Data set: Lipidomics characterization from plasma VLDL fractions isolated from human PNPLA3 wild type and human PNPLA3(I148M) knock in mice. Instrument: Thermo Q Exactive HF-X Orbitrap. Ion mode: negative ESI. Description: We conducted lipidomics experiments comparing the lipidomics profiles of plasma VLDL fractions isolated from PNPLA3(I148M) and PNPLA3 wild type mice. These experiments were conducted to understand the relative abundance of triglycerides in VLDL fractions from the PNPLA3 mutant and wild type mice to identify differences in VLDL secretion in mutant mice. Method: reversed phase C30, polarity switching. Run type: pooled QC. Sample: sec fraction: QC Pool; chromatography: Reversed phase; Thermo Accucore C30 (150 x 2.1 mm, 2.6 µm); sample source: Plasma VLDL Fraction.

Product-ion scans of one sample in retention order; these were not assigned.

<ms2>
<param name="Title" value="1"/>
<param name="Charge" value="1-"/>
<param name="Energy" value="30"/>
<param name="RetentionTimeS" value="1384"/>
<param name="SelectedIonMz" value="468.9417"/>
<masses>59.0127 91.0210 112.9846 210.7577 274.8857 328.7717 424.4253 425.4292 453.3788</masses>
<heights>100 46 43 37 32 35 51 48 46</heights>
</ms2>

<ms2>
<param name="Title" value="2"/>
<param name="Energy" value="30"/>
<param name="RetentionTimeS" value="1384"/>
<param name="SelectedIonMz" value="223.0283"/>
<masses>91.9798 139.0063 155.0013 162.8927 223.0281</masses>
<heights>2 3 4 2 100</heights>
</ms2>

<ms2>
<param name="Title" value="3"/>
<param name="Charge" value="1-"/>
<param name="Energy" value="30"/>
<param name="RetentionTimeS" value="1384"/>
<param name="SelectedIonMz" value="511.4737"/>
<masses>59.0127 60.9014 75.0077 91.0210 226.2108 495.4232 511.4748</masses>
<heights>24 10 15 42 11 36 100</heights>
</ms2>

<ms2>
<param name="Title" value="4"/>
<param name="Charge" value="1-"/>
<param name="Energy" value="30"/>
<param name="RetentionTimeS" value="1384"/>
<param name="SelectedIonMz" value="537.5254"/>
<masses>59.0127 91.0210 230.8633 281.1311 282.2649 295.8934 313.2056 399.9034 507.5158 537.5255</masses>
<heights>100 17 8 7 7 7 7 8 41 82</heights>
</ms2>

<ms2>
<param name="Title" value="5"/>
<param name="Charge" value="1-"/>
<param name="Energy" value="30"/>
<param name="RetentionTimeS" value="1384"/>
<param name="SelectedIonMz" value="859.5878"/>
<masses>100.9326 115.9197 158.9747 383.1834 501.2230 531.1535 659.1735 691.4460 726.5876 836.1855</masses>
<heights>67 100 94 5 5 4 5 5 5 5</heights>
</ms2>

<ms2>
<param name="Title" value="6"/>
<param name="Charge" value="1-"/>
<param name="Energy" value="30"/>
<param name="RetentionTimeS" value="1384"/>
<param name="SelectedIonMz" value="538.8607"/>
<masses>59.0128 76.0483 91.0209 127.1463 295.1029 370.1465 390.8888 508.5190</masses>
<heights>100 30 91 28 26 31 30 45</heights>
</ms2>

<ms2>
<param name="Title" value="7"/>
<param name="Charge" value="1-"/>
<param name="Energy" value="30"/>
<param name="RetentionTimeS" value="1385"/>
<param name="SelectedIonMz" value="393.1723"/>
<masses>65.0859 79.8817 89.0396 121.8850 325.1844 329.0251</masses>
<heights>3 4 3 4 100 4</heights>
</ms2>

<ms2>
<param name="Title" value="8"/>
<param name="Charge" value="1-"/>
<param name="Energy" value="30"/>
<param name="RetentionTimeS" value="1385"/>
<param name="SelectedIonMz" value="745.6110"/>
<masses>61.9873 65.0953 158.8324 213.8236 404.1787 431.7560 455.7360 655.5537 699.6052</masses>
<heights>63 29 30 26 26 31 34 33 100</heights>
</ms2>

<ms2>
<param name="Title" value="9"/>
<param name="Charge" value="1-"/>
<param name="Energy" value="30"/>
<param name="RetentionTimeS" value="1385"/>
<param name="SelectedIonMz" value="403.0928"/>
<masses>100.9325 115.9196 146.9248 158.9743 164.9899 189.8680 295.0538 314.2582</masses>
<heights>87 86 22 100 21 19 19 20</heights>
</ms2>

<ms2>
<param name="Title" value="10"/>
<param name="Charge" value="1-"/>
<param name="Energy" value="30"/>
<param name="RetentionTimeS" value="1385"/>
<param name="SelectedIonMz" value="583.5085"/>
<masses>61.9893 91.0210 93.0167 127.0789 140.1867 150.9259 210.2616 311.1694 491.4834 563.5228</masses>
<heights>7 57 49 7 7 7 100 7 50 14</heights>
</ms2>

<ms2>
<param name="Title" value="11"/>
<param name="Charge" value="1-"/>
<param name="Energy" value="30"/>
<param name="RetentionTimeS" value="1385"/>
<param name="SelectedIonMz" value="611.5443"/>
<masses>91.0209 93.0166 133.0679 289.1057 309.3230 473.3858 519.5155 591.5525</masses>
<heights>91 100 19 14 16 17 67 26</heights>
</ms2>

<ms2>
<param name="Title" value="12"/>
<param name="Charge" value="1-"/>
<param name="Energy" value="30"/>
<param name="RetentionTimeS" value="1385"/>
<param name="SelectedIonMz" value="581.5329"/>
<masses>59.0129 74.9331 91.0210 93.0004 207.2249 492.4061 565.5013</masses>
<heights>13 11 100 11 10 10 50</heights>
</ms2>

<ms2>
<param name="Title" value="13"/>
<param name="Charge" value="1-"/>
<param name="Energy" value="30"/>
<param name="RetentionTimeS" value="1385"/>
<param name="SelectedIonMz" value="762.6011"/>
<masses>54.9415 59.0126 61.9872 65.9578 87.9890 349.3380 349.7314 381.2015 511.0276 743.1864</masses>
<heights>1 2 100 1 1 1 1 1 1 1</heights>
</ms2>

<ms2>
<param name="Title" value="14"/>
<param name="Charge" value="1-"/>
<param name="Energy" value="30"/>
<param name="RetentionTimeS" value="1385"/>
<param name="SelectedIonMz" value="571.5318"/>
<masses>83.8904 91.0211 196.0092 250.0594 298.7036 378.3863</masses>
<heights>51 100 63 61 56 53</heights>
</ms2>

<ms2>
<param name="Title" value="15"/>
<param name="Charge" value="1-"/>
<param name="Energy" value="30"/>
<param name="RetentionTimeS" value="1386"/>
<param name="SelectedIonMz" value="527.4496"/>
<masses>91.0210 93.0167 111.1291 163.1138 195.1168 207.2295 253.9523 435.4214 507.4609 511.4489</masses>
<heights>47 100 6 6 6 6 6 62 23 7</heights>
</ms2>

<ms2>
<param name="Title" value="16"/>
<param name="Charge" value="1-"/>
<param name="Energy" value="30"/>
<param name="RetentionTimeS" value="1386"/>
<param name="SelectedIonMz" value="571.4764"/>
<masses>91.0210 116.0834 123.0469 133.8863 156.8376 157.0339 357.2631</masses>
<heights>100 37 43 38 38 38 48</heights>
</ms2>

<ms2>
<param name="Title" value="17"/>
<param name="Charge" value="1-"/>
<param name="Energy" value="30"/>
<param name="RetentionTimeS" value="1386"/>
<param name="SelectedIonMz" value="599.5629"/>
<masses>52.9988 59.9672 91.0209 184.0227 204.7774 210.2477 222.9357 279.2169 357.8544 497.9296</masses>
<heights>5 6 11 7 6 100 6 7 6 7</heights>
</ms2>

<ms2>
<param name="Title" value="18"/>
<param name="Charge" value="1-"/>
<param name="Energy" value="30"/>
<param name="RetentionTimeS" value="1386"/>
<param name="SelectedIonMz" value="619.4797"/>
<masses>61.9873 91.0212 114.8538 150.9880 176.1700 226.0812 249.0278</masses>
<heights>75 100 90 100 87 78 82</heights>
</ms2>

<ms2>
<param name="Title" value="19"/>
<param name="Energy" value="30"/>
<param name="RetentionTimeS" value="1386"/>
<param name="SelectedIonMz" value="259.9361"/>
<masses>55.0767 61.9872 66.0243 125.9760 139.9648 152.0885 225.1880 259.9361</masses>
<heights>4 4 3 4 4 4 4 100</heights>
</ms2>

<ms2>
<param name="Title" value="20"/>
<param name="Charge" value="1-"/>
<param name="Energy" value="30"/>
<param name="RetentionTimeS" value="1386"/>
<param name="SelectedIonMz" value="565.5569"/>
<masses>59.0128 91.0210 357.6825 366.7558 437.9107 481.4061 511.9885 516.4879 535.5464 565.5567</masses>
<heights>100 18 8 9 9 13 8 8 18 72</heights>
</ms2>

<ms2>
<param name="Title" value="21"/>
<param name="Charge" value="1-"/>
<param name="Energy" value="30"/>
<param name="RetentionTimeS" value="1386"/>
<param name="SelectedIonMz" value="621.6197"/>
<masses>50.0527 59.0127 78.9244 91.0210 334.2533 367.8334 370.1585 539.5316 591.6080 621.6213</masses>
<heights>17 100 19 44 20 19 24 20 23 96</heights>
</ms2>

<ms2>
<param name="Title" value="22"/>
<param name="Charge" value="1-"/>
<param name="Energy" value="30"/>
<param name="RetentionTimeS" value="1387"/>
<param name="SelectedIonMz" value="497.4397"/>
<masses>56.0262 59.0127 74.9898 91.0210 159.1376 186.9943 318.0306 446.6549 451.1594 481.4079</masses>
<heights>10 14 10 91 10 10 10 11 11 100</heights>
</ms2>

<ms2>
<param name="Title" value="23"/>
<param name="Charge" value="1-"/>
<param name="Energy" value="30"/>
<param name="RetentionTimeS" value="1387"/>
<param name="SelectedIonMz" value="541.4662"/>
<masses>69.9155 71.8941 91.0210 93.0167 97.1353 133.0682 272.3263 449.4366 526.0322</masses>
<heights>7 7 100 21 9 14 10 63 8</heights>
</ms2>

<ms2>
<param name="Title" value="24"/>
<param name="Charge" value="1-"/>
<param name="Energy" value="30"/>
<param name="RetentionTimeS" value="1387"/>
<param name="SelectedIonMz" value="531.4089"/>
<masses>63.0215 65.8983 101.1035 112.8562 123.0652 126.9042 305.3101 328.2416 329.2149 477.3398</masses>
<heights>66 73 81 71 89 68 77 71 81 100</heights>
</ms2>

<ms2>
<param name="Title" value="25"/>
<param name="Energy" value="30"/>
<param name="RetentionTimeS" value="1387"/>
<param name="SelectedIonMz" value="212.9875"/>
<masses>59.0340 61.9872 64.9825 93.0335 118.9230 128.0092 134.1373 141.9037 168.9886</masses>
<heights>1 3 2 2 3 100 1 1 7</heights>
</ms2>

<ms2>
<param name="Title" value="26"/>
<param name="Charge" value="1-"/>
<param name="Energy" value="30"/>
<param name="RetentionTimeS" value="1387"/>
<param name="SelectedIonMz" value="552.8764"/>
<masses>59.0128 61.9547 91.0211 162.8236 210.9084 332.1675 357.2897 417.2544 522.5316 537.4713</masses>
<heights>23 9 44 9 100 10 10 10 14 33</heights>
</ms2>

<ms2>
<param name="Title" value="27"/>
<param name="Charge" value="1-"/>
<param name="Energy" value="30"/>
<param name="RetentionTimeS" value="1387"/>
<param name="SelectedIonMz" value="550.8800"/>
<masses>59.0127 100.0238 131.0582 145.0438 176.1815 218.2299 329.9496 482.4677 483.4414 521.5294</masses>
<heights>100 30 28 29 32 30 29 49 43 32</heights>
</ms2>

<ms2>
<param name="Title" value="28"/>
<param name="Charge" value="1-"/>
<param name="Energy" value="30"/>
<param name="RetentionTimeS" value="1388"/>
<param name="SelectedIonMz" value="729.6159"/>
<masses>65.0773 316.7735 445.6543 569.7973 633.3888 660.7522</masses>
<heights>85 93 100 93 87 100</heights>
</ms2>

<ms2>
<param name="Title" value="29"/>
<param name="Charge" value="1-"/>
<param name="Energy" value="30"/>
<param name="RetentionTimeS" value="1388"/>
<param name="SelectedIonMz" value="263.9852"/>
<masses>61.9873 128.0092 128.0355 153.8493 154.0813 195.9975</masses>
<heights>6 100 2 2 1 3</heights>
</ms2>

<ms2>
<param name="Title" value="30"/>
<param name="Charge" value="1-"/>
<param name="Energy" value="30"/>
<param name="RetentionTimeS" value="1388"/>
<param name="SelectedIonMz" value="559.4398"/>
<masses>101.0797 135.0729 213.8935 240.2092 304.2436</masses>
<heights>15 16 100 18 16</heights>
</ms2>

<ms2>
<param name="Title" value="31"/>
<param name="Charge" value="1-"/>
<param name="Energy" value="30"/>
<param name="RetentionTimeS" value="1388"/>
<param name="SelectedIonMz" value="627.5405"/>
<masses>67.9714 91.0210 162.0527 210.1821 210.1980 210.2152 210.2344 210.2497 323.0915 531.1333</masses>
<heights>14 31 16 22 31 100 34 16 20 16</heights>
</ms2>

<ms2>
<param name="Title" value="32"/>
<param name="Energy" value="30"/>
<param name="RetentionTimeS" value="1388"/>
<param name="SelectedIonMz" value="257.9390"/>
<masses>52.9709 86.0805 128.0091 208.1713 209.9055 257.9391</masses>
<heights>1 1 5 1 1 100</heights>
</ms2>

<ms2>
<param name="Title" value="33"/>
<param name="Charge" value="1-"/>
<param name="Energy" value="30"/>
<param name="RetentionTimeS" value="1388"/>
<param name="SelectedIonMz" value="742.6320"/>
<masses>61.9873 174.0681 184.2299 260.9598 365.3158 381.2267 384.6670 451.9630 567.3522 613.6072</masses>
<heights>100 4 3 4 3 4 3 3 4 4</heights>
</ms2>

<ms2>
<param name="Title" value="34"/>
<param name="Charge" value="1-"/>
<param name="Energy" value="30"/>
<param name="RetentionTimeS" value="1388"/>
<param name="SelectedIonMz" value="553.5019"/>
<masses>62.0389 74.9895 91.0210 125.1679 273.2426 296.8581 403.9992 537.4713 553.5095</masses>
<heights>9 10 100 9 10 8 9 72 25</heights>
</ms2>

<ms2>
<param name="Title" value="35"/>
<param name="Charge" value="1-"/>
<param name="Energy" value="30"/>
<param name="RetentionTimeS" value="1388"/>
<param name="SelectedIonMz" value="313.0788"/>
<masses>51.9392 59.0128 91.0210 122.9969 128.9415 144.9438 239.7519 280.9179</masses>
<heights>10 15 100 10 10 13 13 13</heights>
</ms2>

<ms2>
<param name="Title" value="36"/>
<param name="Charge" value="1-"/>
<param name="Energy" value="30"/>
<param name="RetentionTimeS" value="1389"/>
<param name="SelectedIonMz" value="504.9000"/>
<masses>56.0443 63.9769 104.9566 117.0142 118.8724 154.1110 169.1148 185.0824 191.0461 391.9085</masses>
<heights>84 79 91 94 94 86 75 100 77 82</heights>
</ms2>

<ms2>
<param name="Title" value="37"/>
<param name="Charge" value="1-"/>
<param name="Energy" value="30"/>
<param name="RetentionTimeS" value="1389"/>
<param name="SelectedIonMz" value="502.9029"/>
<masses>58.9302 117.0726 121.0656 210.7975 395.9875 479.0532</masses>
<heights>8 8 7 100 7 10</heights>
</ms2>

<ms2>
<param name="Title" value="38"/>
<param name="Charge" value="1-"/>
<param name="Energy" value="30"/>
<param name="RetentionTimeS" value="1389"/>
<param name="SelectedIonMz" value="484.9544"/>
<masses>77.0776 91.0210 93.0167 132.9355 176.0815 210.8115 315.9487 393.3743 406.6523 465.4108</masses>
<heights>8 17 17 7 8 100 8 13 9 9</heights>
</ms2>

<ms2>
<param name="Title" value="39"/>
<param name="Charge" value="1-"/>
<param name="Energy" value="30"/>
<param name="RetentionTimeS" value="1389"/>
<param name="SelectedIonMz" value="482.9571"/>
<masses>59.0128 75.0077 91.0211 163.8402 172.0881 213.8522 322.9018 399.2129 439.0088 467.3919</masses>
<heights>100 17 24 15 15 75 20 14 19 38</heights>
</ms2>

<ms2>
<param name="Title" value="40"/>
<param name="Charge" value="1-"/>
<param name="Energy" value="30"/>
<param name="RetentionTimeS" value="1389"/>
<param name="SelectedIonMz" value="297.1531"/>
<masses>53.0094 92.9268 102.9558 105.0759 160.9743 210.8634 210.8761 246.0157 281.0162 297.1530</masses>
<heights>1 1 1 1 1 5 3 1 1 100</heights>
</ms2>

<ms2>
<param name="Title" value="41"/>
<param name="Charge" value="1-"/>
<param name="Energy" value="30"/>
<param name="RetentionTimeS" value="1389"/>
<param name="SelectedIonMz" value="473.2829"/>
<masses>83.0281 86.9114 140.8250 147.9799 212.9623 235.8401 272.2844 344.7559 414.4011 473.2825</masses>
<heights>3 4 3 3 22 3 3 3 3 100</heights>
</ms2>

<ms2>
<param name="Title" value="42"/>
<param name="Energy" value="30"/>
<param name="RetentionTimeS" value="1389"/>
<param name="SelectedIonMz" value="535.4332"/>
<masses>59.0127 200.9567 205.8739 375.2657 377.0904 386.4308 397.3794 428.3148 467.4463 510.4742</masses>
<heights>27 26 26 25 26 26 35 26 100 25</heights>
</ms2>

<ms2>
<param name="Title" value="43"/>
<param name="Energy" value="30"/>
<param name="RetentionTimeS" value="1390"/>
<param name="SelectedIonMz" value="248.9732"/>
<masses>112.9846 154.9731 248.9732</masses>
<heights>4 1 100</heights>
</ms2>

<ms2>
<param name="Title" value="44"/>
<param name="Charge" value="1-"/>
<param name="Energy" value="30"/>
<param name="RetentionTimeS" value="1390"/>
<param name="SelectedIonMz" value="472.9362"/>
<masses>67.9997 86.8694 185.0708 301.7693 302.1366 323.3788 330.9915 388.4193 462.7325</masses>
<heights>82 91 81 79 90 98 92 99 100</heights>
</ms2>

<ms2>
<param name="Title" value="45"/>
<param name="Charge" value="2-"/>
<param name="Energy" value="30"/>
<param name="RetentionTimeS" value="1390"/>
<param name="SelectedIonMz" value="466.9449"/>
<masses>87.0442 194.4646 210.8917 210.9101 214.5605 214.5707 214.5830 302.6061 423.4219 437.4384</masses>
<heights>16 12 20 35 13 26 13 12 100 59</heights>
</ms2>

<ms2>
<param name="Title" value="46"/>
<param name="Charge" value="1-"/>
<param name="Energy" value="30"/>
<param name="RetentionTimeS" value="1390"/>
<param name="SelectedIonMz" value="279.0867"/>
<masses>65.9294 78.0121 128.0092 130.8297 175.0430 215.1148 218.9055 236.9164 243.1100 258.3186</masses>
<heights>2 3 100 3 3 13 3 4 11 3</heights>
</ms2>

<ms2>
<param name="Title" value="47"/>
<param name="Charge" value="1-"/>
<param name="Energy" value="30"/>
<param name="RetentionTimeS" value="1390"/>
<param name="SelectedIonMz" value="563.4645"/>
<masses>51.0265 53.9015 57.9218 65.9837 163.8798 212.8341 294.2497 353.8350 389.9352 495.4782</masses>
<heights>30 39 30 32 32 34 30 35 37 100</heights>
</ms2>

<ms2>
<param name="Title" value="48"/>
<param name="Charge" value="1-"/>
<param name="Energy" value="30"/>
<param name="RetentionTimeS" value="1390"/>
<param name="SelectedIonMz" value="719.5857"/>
<masses>59.0128 61.9872 106.9367 203.9997 473.7547 519.4307 627.2057</masses>
<heights>90 100 48 48 62 53 54</heights>
</ms2>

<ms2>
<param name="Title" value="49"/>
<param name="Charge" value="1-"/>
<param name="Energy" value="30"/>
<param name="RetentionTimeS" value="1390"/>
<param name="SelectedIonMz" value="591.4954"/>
<masses>59.0127 65.9233 91.0210 196.1658 523.5094</masses>
<heights>52 44 57 45 100</heights>
</ms2>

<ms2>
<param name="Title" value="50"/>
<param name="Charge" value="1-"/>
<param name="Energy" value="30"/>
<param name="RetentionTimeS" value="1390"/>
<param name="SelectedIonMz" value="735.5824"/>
<masses>53.0371 91.0212 93.9363 253.8357 485.2318 522.5611 523.3519 643.2948 693.1339</masses>
<heights>70 100 75 80 77 73 81 79 78</heights>
</ms2>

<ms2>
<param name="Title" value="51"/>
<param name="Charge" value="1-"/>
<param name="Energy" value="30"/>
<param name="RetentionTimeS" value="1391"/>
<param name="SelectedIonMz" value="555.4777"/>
<masses>54.0748 88.1053 91.0210 93.0002 93.0166 138.1644 316.3270 445.4417 463.4519 535.4907</masses>
<heights>8 7 84 13 100 7 7 11 78 24</heights>
</ms2>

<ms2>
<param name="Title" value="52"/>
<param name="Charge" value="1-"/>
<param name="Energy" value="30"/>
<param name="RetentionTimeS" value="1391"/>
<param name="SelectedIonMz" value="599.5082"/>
<masses>91.0209 116.9264 138.0146 210.2202 210.2328 269.1492 273.0085 299.0784 363.3600 420.3363</masses>
<heights>20 9 8 100 48 8 10 9 9 10</heights>
</ms2>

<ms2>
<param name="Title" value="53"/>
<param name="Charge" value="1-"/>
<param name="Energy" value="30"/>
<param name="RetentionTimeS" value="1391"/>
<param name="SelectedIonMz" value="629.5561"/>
<masses>99.9624 128.8322 297.3310 352.2513 509.2754</masses>
<heights>76 100 87 78 83</heights>
</ms2>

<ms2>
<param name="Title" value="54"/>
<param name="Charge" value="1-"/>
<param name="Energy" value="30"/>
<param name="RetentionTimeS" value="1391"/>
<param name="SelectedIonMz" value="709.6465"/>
<masses>54.0651 62.0731 83.1199 91.0209 159.9629 225.2176 302.8447 502.8396 560.0525 584.9442</masses>
<heights>43 50 47 100 47 44 45 43 46 48</heights>
</ms2>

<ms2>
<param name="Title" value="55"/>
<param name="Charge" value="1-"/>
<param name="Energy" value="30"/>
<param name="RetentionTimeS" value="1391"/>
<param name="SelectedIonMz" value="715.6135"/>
<masses>85.8774 112.9844 210.7780 342.0250 345.6654 370.8055 583.8531 704.8513</masses>
<heights>7 13 100 9 9 8 9 8</heights>
</ms2>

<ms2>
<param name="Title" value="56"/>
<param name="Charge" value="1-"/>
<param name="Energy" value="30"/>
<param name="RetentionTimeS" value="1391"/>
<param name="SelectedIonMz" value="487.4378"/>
<masses>83.9196 160.1925 241.1508 268.0055 387.0748</masses>
<heights>98 89 89 89 100</heights>
</ms2>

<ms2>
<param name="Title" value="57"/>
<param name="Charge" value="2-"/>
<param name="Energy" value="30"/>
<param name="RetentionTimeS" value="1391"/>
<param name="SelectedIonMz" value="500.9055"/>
<masses>93.0167 104.1225 210.8774 210.8905 297.1525 299.1835 302.6076 408.3927 563.6758 658.5491</masses>
<heights>28 17 100 78 21 16 41 20 19 18</heights>
</ms2>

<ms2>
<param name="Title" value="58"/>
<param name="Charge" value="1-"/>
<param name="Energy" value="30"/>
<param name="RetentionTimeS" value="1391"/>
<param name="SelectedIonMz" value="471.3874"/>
<masses>58.8900 91.0210 93.0166 111.0833 151.1384 210.8503 210.8708 210.8893 282.3366 379.3586</masses>
<heights>14 83 47 15 13 17 63 31 15 100</heights>
</ms2>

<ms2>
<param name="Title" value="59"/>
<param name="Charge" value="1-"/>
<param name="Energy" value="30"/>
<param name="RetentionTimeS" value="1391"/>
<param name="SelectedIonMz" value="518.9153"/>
<masses>66.0071 115.1021 121.9036 207.0028 225.7453 260.2502 297.1651 350.6518 461.8493 475.3543</masses>
<heights>100 100 93 97 99 85 93 89 99 99</heights>
</ms2>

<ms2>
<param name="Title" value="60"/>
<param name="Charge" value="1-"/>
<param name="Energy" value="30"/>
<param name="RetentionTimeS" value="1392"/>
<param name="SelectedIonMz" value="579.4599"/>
<masses>59.0127 127.0624 210.2291 211.1097 407.8010 469.0252 511.4737 535.5464 542.2827 549.5621</masses>
<heights>27 7 100 7 7 7 7 8 8 9</heights>
</ms2>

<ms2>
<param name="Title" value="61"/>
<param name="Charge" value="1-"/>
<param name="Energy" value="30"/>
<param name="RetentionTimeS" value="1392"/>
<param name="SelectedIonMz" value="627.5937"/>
<masses>91.0210 106.8774 210.9725 210.9818 210.9947 210.9996 301.2662 329.2985 382.8625 549.4052</masses>
<heights>16 13 13 100 41 20 13 12 14 17</heights>
</ms2>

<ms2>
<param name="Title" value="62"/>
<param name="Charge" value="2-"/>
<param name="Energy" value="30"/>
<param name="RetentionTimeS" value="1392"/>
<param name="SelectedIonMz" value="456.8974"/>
<masses>91.0211 199.4810 210.9613 210.9814 210.9983 214.5655 214.5763 302.6025 365.3432 761.1625</masses>
<heights>32 33 61 100 37 53 68 44 43 32</heights>
</ms2>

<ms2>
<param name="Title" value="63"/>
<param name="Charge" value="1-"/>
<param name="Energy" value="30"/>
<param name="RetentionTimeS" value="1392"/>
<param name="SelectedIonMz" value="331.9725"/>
<masses>106.9851 112.9846 128.0092 195.9967 209.8676 213.9615 213.9721 217.9794 313.7840</masses>
<heights>6 11 100 9 5 5 27 40 4</heights>
</ms2>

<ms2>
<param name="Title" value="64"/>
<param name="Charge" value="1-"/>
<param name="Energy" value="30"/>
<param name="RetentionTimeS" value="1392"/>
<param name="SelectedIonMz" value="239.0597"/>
<masses>54.9750 91.0209 93.0828 101.0596 102.9557 112.9844 154.0625 195.1386 223.0281 227.9923</masses>
<heights>2 6 3 3 42 3 7 16 100 3</heights>
</ms2>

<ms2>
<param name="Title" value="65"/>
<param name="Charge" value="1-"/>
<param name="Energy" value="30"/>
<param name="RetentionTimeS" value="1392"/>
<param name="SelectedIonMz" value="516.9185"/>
<masses>63.0099 71.0289 84.9286 98.8855 107.0513 148.8701 322.2289</masses>
<heights>85 64 69 77 70 75 100</heights>
</ms2>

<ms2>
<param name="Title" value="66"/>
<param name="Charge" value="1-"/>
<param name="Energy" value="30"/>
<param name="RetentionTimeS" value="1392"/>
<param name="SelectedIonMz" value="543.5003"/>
<masses>81.0185 81.0877 91.0210 108.9267 132.0299 173.2156 359.6862 385.8830 397.8798 524.1026</masses>
<heights>58 54 100 59 59 67 68 74 65 61</heights>
</ms2>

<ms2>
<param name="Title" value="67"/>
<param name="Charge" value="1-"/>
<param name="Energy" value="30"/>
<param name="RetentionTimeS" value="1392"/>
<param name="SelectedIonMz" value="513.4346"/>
<masses>56.0155 66.0055 91.0210 93.0005 93.0168 165.1801 353.9442 405.0912 421.4048</masses>
<heights>8 7 100 11 26 8 8 9 63</heights>
</ms2>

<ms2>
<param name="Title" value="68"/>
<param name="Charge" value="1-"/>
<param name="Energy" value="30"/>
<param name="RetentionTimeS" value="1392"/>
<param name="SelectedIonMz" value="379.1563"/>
<masses>57.9096 60.0868 174.9554 310.7213 311.1687</masses>
<heights>3 3 19 3 100</heights>
</ms2>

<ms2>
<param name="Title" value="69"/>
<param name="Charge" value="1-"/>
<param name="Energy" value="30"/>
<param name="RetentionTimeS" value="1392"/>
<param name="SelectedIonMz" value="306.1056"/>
<masses>61.9873 73.9564 78.1022 102.9557 105.1455 162.2023 210.9865 210.9991 222.0833 232.2807</masses>
<heights>100 6 6 20 5 6 14 51 6 6</heights>
</ms2>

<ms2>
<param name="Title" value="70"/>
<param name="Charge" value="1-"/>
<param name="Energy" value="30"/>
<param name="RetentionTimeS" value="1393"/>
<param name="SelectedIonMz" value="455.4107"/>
<masses>59.0128 75.0078 91.0211 101.0486 186.0999 199.9410 254.2643 260.0278 439.3619 455.4099</masses>
<heights>13 8 10 7 7 7 7 7 11 100</heights>
</ms2>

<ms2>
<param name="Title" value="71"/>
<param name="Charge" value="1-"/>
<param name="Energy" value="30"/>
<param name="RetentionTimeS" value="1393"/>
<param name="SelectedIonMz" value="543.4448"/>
<masses>56.9796 76.8905 86.9911 91.0211 115.1253 172.9259 189.8340 240.9143 442.3345 442.5047</masses>
<heights>83 80 76 100 86 91 88 84 93 91</heights>
</ms2>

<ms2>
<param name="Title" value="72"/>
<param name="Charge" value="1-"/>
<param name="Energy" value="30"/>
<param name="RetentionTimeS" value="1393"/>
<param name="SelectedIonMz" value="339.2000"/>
<masses>110.1207 117.0461 128.0093 144.1713 144.1776 271.2277 339.2000</masses>
<heights>2 2 3 2 2 2 100</heights>
</ms2>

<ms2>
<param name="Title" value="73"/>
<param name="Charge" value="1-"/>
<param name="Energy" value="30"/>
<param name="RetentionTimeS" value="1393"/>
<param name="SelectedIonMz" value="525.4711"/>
<masses>53.9483 59.0129 74.9896 88.8606 91.0210 93.0004 96.8835 206.0919 433.1850 509.4396</masses>
<heights>7 10 8 7 89 7 7 7 7 100</heights>
</ms2>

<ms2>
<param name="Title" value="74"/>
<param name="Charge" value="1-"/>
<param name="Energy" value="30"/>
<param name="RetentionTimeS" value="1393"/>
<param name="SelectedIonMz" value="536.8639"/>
<masses>59.0128 84.0075 84.1012 88.0113 91.0210 95.9691 127.9922 242.1010 470.4611 507.5143</masses>
<heights>100 28 24 24 39 28 31 27 28 35</heights>
</ms2>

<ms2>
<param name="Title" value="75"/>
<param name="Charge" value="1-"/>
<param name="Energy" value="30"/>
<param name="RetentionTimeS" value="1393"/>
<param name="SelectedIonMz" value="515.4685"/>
<masses>58.0837 60.9045 91.0214 211.9476 211.9577 230.1969 274.9546 311.1691 421.4886 501.0178</masses>
<heights>10 11 11 21 100 10 11 16 13 12</heights>
</ms2>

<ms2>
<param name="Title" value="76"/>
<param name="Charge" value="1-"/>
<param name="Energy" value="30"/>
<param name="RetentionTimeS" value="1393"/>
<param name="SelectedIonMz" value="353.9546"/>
<masses>106.9852 135.0464 217.9792 248.8531 285.9683 306.8630</masses>
<heights>18 3 100 3 3 3</heights>
</ms2>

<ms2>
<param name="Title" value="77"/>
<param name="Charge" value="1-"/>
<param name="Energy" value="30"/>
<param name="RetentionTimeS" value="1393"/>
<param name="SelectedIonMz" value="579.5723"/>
<masses>59.0128 129.9132 141.0225 200.8407 245.1691 288.0762 312.8629 533.5699 549.5611 579.5725</masses>
<heights>65 12 11 11 13 10 14 14 25 100</heights>
</ms2>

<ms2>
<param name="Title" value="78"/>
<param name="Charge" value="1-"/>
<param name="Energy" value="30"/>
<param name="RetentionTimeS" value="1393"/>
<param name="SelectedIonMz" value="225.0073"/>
<masses>113.9255 122.9055 124.0142 208.9760 213.0876 213.1003 225.0072</masses>
<heights>4 3 4 13 6 15 100</heights>
</ms2>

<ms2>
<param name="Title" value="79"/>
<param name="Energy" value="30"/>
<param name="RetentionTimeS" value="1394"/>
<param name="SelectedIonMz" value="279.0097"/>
<masses>128.0092 213.0831 213.0999 215.1148 243.1097 248.0363 270.0262</masses>
<heights>100 6 4 11 10 2 3</heights>
</ms2>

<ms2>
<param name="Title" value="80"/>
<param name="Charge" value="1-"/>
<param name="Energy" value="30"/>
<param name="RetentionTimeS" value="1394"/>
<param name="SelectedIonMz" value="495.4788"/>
<masses>59.0127 87.0441 211.7711 211.7842 360.7122 381.4221 449.4732 451.4519 465.4663 495.4779</masses>
<heights>82 7 20 16 4 5 7 21 32 100</heights>
</ms2>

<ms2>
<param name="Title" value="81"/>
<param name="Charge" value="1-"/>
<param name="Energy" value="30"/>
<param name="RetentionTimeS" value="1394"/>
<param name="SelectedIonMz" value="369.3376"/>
<masses>55.9513 59.0127 60.0403 87.9168 128.0090 168.0811 182.2128 311.1684 312.1727 369.3372</masses>
<heights>15 82 14 16 61 18 16 81 16 100</heights>
</ms2>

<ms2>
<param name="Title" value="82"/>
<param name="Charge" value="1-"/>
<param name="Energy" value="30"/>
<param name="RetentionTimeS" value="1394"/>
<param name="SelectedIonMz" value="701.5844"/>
<masses>53.0281 55.0051 84.0308 112.9847 118.1528 154.8780 394.1922 416.6578 457.5124 699.9143</masses>
<heights>61 67 61 92 62 75 64 72 67 100</heights>
</ms2>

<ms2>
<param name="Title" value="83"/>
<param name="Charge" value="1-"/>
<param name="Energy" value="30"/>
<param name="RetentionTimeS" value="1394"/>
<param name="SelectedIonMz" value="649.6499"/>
<masses>59.0127 61.9873 91.0210 94.9631 255.9655 381.4081 556.8588 649.6513</masses>
<heights>100 16 45 16 21 18 19 74</heights>
</ms2>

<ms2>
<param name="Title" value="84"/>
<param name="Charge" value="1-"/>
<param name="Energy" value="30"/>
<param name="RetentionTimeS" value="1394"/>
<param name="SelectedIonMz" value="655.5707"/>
<masses>67.9244 91.0208 128.8559 250.1651 364.8136 447.1844 494.4062 543.6605 579.6437 633.6108</masses>
<heights>29 100 28 30 32 30 30 31 33 34</heights>
</ms2>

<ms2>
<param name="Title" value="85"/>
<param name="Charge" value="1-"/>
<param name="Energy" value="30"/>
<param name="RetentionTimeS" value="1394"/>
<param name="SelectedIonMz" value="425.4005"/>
<masses>56.9045 58.8926 59.0127 73.0191 181.9975 243.9529 379.3958 395.3888 425.4000</masses>
<heights>3 3 100 3 3 4 7 20 94</heights>
</ms2>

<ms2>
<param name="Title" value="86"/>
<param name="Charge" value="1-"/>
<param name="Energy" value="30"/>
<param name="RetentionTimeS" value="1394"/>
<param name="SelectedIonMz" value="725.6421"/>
<masses>54.0249 106.8577 175.0687 210.8964 251.1262 294.2657 320.3482 675.2706</masses>
<heights>7 10 7 100 8 9 8 9</heights>
</ms2>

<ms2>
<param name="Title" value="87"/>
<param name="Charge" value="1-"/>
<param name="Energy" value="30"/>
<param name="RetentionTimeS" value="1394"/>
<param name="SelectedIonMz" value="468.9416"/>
<masses>59.0128 112.9844 156.1040 193.0709 262.1353 406.4955 409.8728 424.4227 424.4527 438.4396</masses>
<heights>100 40 35 31 32 38 33 49 35 38</heights>
</ms2>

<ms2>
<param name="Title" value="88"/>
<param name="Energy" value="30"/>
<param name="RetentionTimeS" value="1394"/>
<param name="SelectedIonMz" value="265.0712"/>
<masses>96.9590 112.9846 129.0068 129.0124 229.0933 236.8255</masses>
<heights>72 100 34 66 36 28</heights>
</ms2>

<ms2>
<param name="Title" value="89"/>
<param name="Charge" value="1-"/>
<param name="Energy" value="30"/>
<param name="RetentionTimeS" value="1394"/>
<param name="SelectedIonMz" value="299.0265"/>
<masses>59.0128 77.0110 84.0946 94.9239 187.9412 282.9953 299.0264</masses>
<heights>14 8 7 11 8 58 100</heights>
</ms2>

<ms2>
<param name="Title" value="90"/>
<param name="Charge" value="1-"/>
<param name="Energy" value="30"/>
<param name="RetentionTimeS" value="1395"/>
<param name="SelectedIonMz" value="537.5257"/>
<masses>59.0127 91.0211 103.8959 136.0849 179.8305 255.2156 285.9093 500.3138 507.5141 537.5254</masses>
<heights>100 12 6 7 6 7 6 8 27 68</heights>
</ms2>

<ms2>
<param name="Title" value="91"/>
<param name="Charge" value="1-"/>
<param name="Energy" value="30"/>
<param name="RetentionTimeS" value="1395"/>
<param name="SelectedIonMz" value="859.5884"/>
<masses>100.9326 115.9197 127.0250 158.9747 196.2281 248.8766 294.8600 542.4496 621.4849 843.9891</masses>
<heights>60 100 4 76 3 4 4 4 4 4</heights>
</ms2>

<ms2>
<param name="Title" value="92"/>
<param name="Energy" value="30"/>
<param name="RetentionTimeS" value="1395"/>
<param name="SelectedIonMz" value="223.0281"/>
<masses>84.0693 87.0074 139.0062 155.0012 162.8765 162.8927 213.8621 213.8753 223.0281</masses>
<heights>2 3 4 6 2 3 7 6 100</heights>
</ms2>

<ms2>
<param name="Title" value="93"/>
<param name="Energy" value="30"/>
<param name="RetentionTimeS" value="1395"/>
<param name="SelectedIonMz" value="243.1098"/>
<masses>59.0128 100.9325 146.9603 159.1243 174.9554 187.1195 213.9657 213.9783 215.1148 225.0078</masses>
<heights>7 10 49 9 100 36 13 8 46 10</heights>
</ms2>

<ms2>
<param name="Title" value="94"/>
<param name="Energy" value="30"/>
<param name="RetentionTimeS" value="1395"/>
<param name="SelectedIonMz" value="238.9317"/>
<masses>91.0210 102.9558 107.8517 112.9845 119.0335 195.1386 213.9482 213.9673 223.0281 235.7561</masses>
<heights>6 50 3 4 3 14 3 4 100 3</heights>
</ms2>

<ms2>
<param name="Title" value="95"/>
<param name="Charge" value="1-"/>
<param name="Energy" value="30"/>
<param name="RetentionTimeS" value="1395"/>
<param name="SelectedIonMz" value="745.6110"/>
<masses>61.9873 116.8873 143.9308 408.7095 552.6558 699.6041 709.1500</masses>
<heights>76 28 25 25 28 100 29</heights>
</ms2>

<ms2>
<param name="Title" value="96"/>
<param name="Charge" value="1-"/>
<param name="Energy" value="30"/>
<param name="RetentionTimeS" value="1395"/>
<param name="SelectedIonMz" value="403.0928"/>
<masses>100.9326 102.9498 115.1171 115.9196 129.8297 130.8853 158.9748 179.0667 360.0002</masses>
<heights>79 14 13 100 15 14 73 16 17</heights>
</ms2>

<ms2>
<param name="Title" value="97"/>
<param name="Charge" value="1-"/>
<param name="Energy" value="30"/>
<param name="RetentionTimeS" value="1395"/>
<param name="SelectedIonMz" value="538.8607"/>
<masses>59.0127 91.0210 92.8770 108.1033 147.0075 368.4390 369.0212 508.5195 520.4561</masses>
<heights>100 41 17 17 16 21 17 25 17</heights>
</ms2>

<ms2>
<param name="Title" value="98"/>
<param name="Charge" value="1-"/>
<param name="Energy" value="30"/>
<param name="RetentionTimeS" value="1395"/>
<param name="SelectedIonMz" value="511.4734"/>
<masses>57.9453 59.0128 72.9921 75.0077 91.0211 139.9303 191.0199 484.3293 495.4239 511.4718</masses>
<heights>12 25 17 17 49 12 13 12 37 100</heights>
</ms2>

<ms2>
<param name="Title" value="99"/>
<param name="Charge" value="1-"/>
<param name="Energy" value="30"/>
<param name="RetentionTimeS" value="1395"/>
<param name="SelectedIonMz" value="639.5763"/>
<masses>56.0704 64.0975 91.0210 93.0167 133.0681 235.0607 238.1186 352.7343 464.7468 547.5468</masses>
<heights>28 26 97 100 43 26 28 28 28 80</heights>
</ms2>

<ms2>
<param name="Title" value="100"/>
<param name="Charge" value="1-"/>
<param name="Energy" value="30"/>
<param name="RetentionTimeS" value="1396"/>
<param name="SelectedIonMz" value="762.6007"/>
<masses>59.0128 61.9873 292.0427</masses>
<heights>2 100 1</heights>
</ms2>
